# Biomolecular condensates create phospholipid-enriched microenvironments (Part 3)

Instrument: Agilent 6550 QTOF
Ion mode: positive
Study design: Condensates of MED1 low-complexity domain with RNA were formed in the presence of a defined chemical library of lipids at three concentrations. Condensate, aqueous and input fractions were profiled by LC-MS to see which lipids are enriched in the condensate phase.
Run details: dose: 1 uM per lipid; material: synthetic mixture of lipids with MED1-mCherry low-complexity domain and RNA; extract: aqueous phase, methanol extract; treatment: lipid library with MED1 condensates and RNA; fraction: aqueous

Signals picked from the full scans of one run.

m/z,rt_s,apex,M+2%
379.182,1011,1.1e4,-
328.112,1012,1.8e4,-
173.091,1012,6.9e3,-
651.134,1014,2.4e4,-
412.281,1016,1.3e4,-
652.137,1020,6.4e3,-
399.071,1021,5.4e3,-
296.208,1023,5.2e3,-
239.127,1023,4.7e3,-
413.278,1025,5.5e3,-
60.044,1027,6.3e3,-
302.149,1028,4.7e3,-
285.241,1029,4.2e3,-
630.156,1029,3.9e3,-
673.116,1030,2.0e4,-
473.265,1030,9.8e3,-
368.096,1031,8.5e3,-
239.124,1031,4.9e3,-
1009.170,1032,4.6e3,-
643.346,1033,3.6e3,-
413.335,1033,3.1e3,-
287.232,1034,4.1e3,-
335.126,1034,3.5e3,-
399.319,1035,3.5e3,-
327.291,1035,3.4e3,-
229.143,1036,4.1e3,-
129.066,1036,3.9e3,-
400.256,1036,2.7e3,-
397.268,1036,2.3e3,-
368.255,1037,3.7e4,-
376.211,1037,5.4e3,-
301.214,1037,4.6e3,-
299.256,1037,4.4e3,-
217.105,1037,4.1e3,-
715.489,1038,9.2e3,-
291.263,1038,6.7e3,-
385.303,1038,4.0e3,-
427.353,1038,2.8e3,-
185.118,1038,2.7e3,-
341.275,1039,5.1e3,-
273.180,1039,3.5e3,-
748.483,1039,3.1e3,-
235.204,1039,3.0e3,-
345.201,1039,2.9e3,-
428.285,1039,2.3e3,-
319.226,1040,3.0e3,-
387.254,1040,2.5e3,-
421.330,1041,3.3e3,-
275.249,1041,2.9e3,-
322.293,1041,2.4e3,-
211.169,1041,2.4e3,-
317.941,1041,2.0e3,-
285.134,1041,1.9e3,-
299.223,1042,6.3e3,-
197.118,1042,2.6e3,-
373.264,1042,2.5e3,-
207.137,1042,2.4e3,-
415.315,1042,2.1e3,-
217.121,1042,2.0e3,-
210.156,1042,2.0e3,-
191.143,1042,1.8e3,-
674.119,1043,5.0e3,-
210.121,1043,3.7e3,-
245.188,1043,2.9e3,-
387.284,1043,2.7e3,-
705.048,1043,2.5e3,-
361.197,1043,2.0e3,-
123.081,1043,1.9e3,-
734.975,1044,1.7e3,-
300.253,1044,1.7e3,-
660.082,1045,5.7e3,-
259.199,1045,4.5e3,-
359.242,1045,2.9e3,-
328.258,1045,2.5e3,-
197.080,1045,2.1e3,-
354.283,1045,2.1e3,-
300.222,1045,2.1e3,-
181.085,1045,2.0e3,-
347.013,1046,2.2e4,-
302.020,1046,7.2e3,-
317.057,1046,5.6e3,-
401.208,1046,2.8e3,-
353.304,1046,2.5e3,-
195.066,1046,2.4e3,-
175.111,1046,2.1e3,-
369.996,1047,2.6e3,-
355.255,1047,2.5e3,-
328.289,1047,2.0e3,-
366.097,1047,2.0e3,-
1062.082,1047,1.9e3,-
727.030,1048,2.6e3,-
270.212,1048,2.4e3,-
377.208,1048,2.2e3,-
137.096,1048,1.9e3,-
139.094,1048,1.9e3,-
254.146,1048,1.8e3,-
638.100,1049,3.4e3,-
275.256,1049,2.8e3,-
1040.099,1049,2.4e3,-
102.091,1049,2.4e3,-
270.174,1049,2.0e3,-
387.323,1049,1.8e3,-
507.943,1050,8.7e3,-
682.064,1050,5.9e3,-
529.925,1050,2.4e3,-
280.248,1050,2.2e3,-
712.994,1050,2.2e3,-
747.479,1051,5.8e3,-
273.215,1051,3.6e3,-
324.002,1051,3.3e3,-
264.242,1051,2.9e3,-
261.221,1051,2.7e3,-
756.956,1051,1.8e3,-
389.974,1052,4.2e4,-
243.195,1052,3.3e3,-
355.224,1052,3.1e3,-
341.241,1052,2.7e3,-
318.915,1052,2.7e3,-
749.012,1052,2.2e3,-
344.015,1053,1.1e4,-
704.046,1053,7.6e3,-
365.996,1053,5.8e3,-
301.216,1053,4.2e3,-
487.302,1053,3.2e3,-
319.185,1053,2.3e3,-
256.264,1053,2.0e3,-
327.211,1054,7.3e3,-
226.190,1054,3.0e3,-
471.976,1054,3.0e3,-
314.241,1054,2.9e3,-
385.133,1054,2.4e3,-
245.183,1054,2.3e3,-
167.079,1055,4.9e3,-
331.221,1055,3.4e3,-
193.122,1055,2.2e3,-
508.945,1055,2.2e3,-
298.206,1055,1.9e3,-
181.122,1056,2.4e3,-
748.010,1057,5.8e3,-
62.981,1057,5.1e3,-
387.978,1057,3.8e3,-
129.102,1057,3.1e3,-
271.003,1057,2.5e3,-
726.028,1058,8.3e3,-
303.156,1058,4.5e3,-
769.992,1058,3.4e3,-
338.065,1059,2.3e4,-
65.018,1059,3.7e3,-
341.305,1059,2.8e3,-
286.239,1059,2.1e3,-
300.254,1059,2.1e3,-
262.145,1059,2.0e3,-
198.986,1059,1.9e3,-
368.995,1060,1.1e4,-
355.294,1060,5.1e3,-
287.236,1060,4.3e3,-
365.256,1060,2.6e3,-
263.163,1060,3.3e3,-
259.195,1060,3.3e3,-
344.226,1060,2.9e3,-
357.310,1060,2.7e3,-
352.006,1060,2.3e3,-
399.353,1060,2.0e3,-
181.085,1060,1.9e3,-
345.276,1060,1.8e3,-
298.243,1062,2.8e3,-
290.145,1062,2.5e3,-
308.187,1062,2.4e3,-
211.170,1062,2.3e3,-
309.280,1062,2.2e3,-
250.224,1062,1.9e3,-
292.960,1062,1.8e3,-
159.001,1062,7.6e3,-
339.066,1062,6.0e3,-
155.107,1062,2.4e3,-
243.937,1062,2.2e3,-
102.091,1062,2.0e3,-
336.078,1062,1.8e3,-
133.097,1064,2.4e4,-
243.169,1064,1.9e3,-
106.996,1064,1.8e3,-
241.004,1064,1.2e4,-
300.223,1064,3.1e3,-
308.301,1064,2.3e3,-
175.112,1064,2.3e3,-
598.955,1064,2.2e3,-
145.098,1065,3.3e3,-
355.229,1065,3.0e3,-
363.286,1065,3.0e3,-
449.000,1065,2.4e3,-
266.180,1065,1.9e3,-
331.258,1065,1.9e3,-
341.269,1066,4.0e3,-
554.991,1066,2.1e3,-
317.245,1066,1.8e3,-
351.002,1067,1.9e4,-
397.160,1067,8.8e3,-
273.218,1067,3.9e3,-
413.191,1067,2.8e3,-
493.039,1067,2.2e3,-
387.250,1067,1.8e3,-
382.028,1068,6.0e3,-
141.065,1068,3.3e3,-
179.107,1068,2.5e3,-
382.886,1068,2.3e3,-
243.167,1068,2.2e3,-
210.156,1068,2.0e3,-
319.152,1068,1.9e3,-
328.284,1068,1.9e3,-
292.231,1068,1.8e3,-
427.352,1068,1.8e3,-
187.999,1069,9.7e3,-
284.993,1069,8.6e3,-
740.062,1069,3.2e3,-
219.936,1069,3.1e3,-
373.270,1069,2.9e3,-
401.301,1069,2.0e3,-
270.172,1069,1.9e3,-
280.207,1070,3.4e3,-
148.982,1070,2.6e3,-
354.284,1070,2.3e3,-
298.206,1070,2.0e3,-
76.997,1071,1.2e4,-
128.954,1071,6.9e3,-
363.251,1071,3.3e3,-
576.973,1071,3.3e3,-
275.257,1071,3.1e3,-
207.137,1071,2.5e3,-
275.197,1071,2.3e3,-
162.941,1071,2.2e3,-
636.941,1071,2.1e3,-
369.169,1072,7.6e3,-
433.005,1072,5.6e3,-
317.057,1072,4.7e3,-
356.153,1072,4.3e3,-
339.225,1072,4.3e3,-
366.999,1072,3.8e3,-
286.209,1072,2.9e3,-
471.058,1072,2.9e3,-
285.133,1072,2.6e3,-
387.284,1072,2.3e3,-
290.147,1072,2.2e3,-
437.152,1073,4.3e3,-
313.064,1073,4.3e3,-
273.177,1073,4.0e3,-
485.012,1073,3.8e3,-
207.100,1073,3.0e3,-
280.203,1073,2.9e3,-
250.185,1073,2.8e3,-
155.076,1073,2.0e3,-
300.885,1074,5.3e3,-
240.919,1074,5.2e3,-
477.045,1074,4.7e3,-
211.132,1074,3.4e3,-
397.341,1074,2.6e3,-
341.305,1074,2.2e3,-
171.103,1074,2.0e3,-
331.025,1074,2.0e3,-
177.014,1075,1.8e4,-
425.289,1075,1.6e4,-
395.042,1075,1.2e4,-
120.987,1075,6.2e3,-
783.026,1075,4.6e3,-
354.242,1075,3.1e3,-
261.222,1075,2.9e3,-
226.988,1076,1.2e4,-
281.137,1076,5.3e3,-
374.063,1076,5.1e3,-
455.063,1076,3.1e3,-
123.080,1076,2.8e3,-
341.019,1076,2.6e3,-
289.213,1076,2.4e3,-
203.143,1076,2.3e3,-
198.984,1076,2.1e3,-
300.256,1076,2.1e3,-
381.026,1077,3.8e4,-
355.150,1077,1.7e4,-
297.240,1077,1.0e4,-
307.300,1077,7.7e3,-
501.006,1077,4.3e3,-
357.203,1077,3.4e3,-
222.962,1077,2.8e3,-
401.216,1077,2.4e3,-
313.236,1078,1.3e4,-
122.096,1078,6.4e3,-
429.186,1078,6.2e3,-
232.952,1078,5.7e3,-
148.116,1078,5.0e3,-
289.106,1078,4.0e3,-
144.985,1078,3.9e3,-
355.228,1078,2.9e3,-
181.122,1078,2.4e3,-
246.172,1078,2.2e3,-
717.080,1079,1.2e4,-
327.254,1079,9.8e3,-
184.968,1079,5.3e3,-
313.273,1079,4.2e3,-
923.013,1079,3.2e3,-
365.193,1079,3.1e3,-
245.079,1079,2.4e3,-
254.982,1079,2.3e3,-
356.321,1079,2.0e3,-
403.008,1080,1.3e4,-
285.206,1080,1.2e4,-
739.062,1080,9.7e3,-
270.002,1080,8.9e3,-
244.934,1080,8.8e3,-
387.075,1080,6.3e3,-
140.068,1080,6.0e3,-
259.016,1080,4.8e3,-
731.096,1080,3.9e3,-
288.158,1080,3.7e3,-
213.112,1080,3.5e3,-
386.261,1080,3.4e3,-
278.265,1080,2.8e3,-
235.203,1080,2.7e3,-
451.231,1080,2.1e3,-
373.060,1081,3.4e4,-
695.098,1081,1.6e4,-
363.178,1081,1.2e4,-
299.224,1081,7.7e3,-
153.063,1081,6.6e3,-
335.129,1081,5.5e3,-
263.164,1081,4.2e3,-
197.080,1081,3.2e3,-
257.115,1081,3.2e3,-
304.965,1081,2.7e3,-
285.131,1081,2.6e3,-
266.180,1081,2.5e3,-
199.096,1081,2.4e3,-
411.358,1081,2.1e3,-
381.165,1082,1.4e4,-
261.111,1082,9.1e3,-
154.975,1082,5.7e3,-
287.232,1082,4.8e3,-
339.155,1082,3.4e3,-
289.176,1082,3.4e3,-
300.939,1082,3.2e3,-
233.189,1082,2.9e3,-
355.325,1082,2.2e3,-
361.161,1082,1.9e3,-
81.031,1083,1.2e4,-
140.959,1083,1.2e4,-
761.044,1083,6.2e3,-
687.132,1083,5.9e3,-
709.114,1083,4.9e3,-
457.042,1083,4.5e3,-
217.105,1083,4.3e3,-
305.246,1083,4.0e3,-
349.233,1083,3.2e3,-
355.254,1083,2.4e3,-
305.269,1083,2.3e3,-
102.091,1083,2.2e3,-
345.276,1083,2.1e3,-
365.094,1084,1.4e4,-
231.061,1084,1.4e4,-
679.418,1084,1.3e4,-
285.241,1084,4.9e3,-
175.111,1084,2.5e3,-
357.238,1084,2.4e3,-
253.245,1084,1.9e3,-
301.142,1085,3.3e4,-
291.157,1085,2.0e4,-
277.144,1085,1.9e4,-
289.141,1085,1.0e4,-
105.996,1085,9.2e3,-
176.139,1085,9.2e3,-
711.408,1085,3.9e3,-
227.128,1085,3.4e3,-
463.029,1085,3.2e3,-
354.285,1085,2.5e3,-
377.303,1085,2.3e3,-
427.351,1085,2.1e3,-
243.170,1085,2.0e3,-
367.257,1086,3.9e3,-
273.177,1086,3.8e3,-
361.046,1086,3.2e3,-
385.132,1086,3.1e3,-
463.168,1086,2.3e3,-
598.955,1086,2.3e3,-
195.102,1087,6.2e3,-
296.210,1087,5.1e3,-
349.271,1087,3.2e3,-
275.236,1087,2.9e3,-
373.267,1087,2.7e3,-
250.185,1087,2.6e3,-
398.164,1087,1.8e3,-
419.241,1088,8.3e3,-
258.949,1088,5.0e3,-
281.209,1088,3.8e3,-
318.916,1088,3.5e3,-
319.186,1088,2.4e3,-
377.211,1088,2.1e3,-
332.185,1089,1.2e4,-
352.081,1089,9.9e3,-
357.128,1089,5.3e3,-
289.246,1089,4.5e3,-
393.297,1089,4.4e3,-
382.169,1089,3.3e3,-
195.066,1089,3.0e3,-
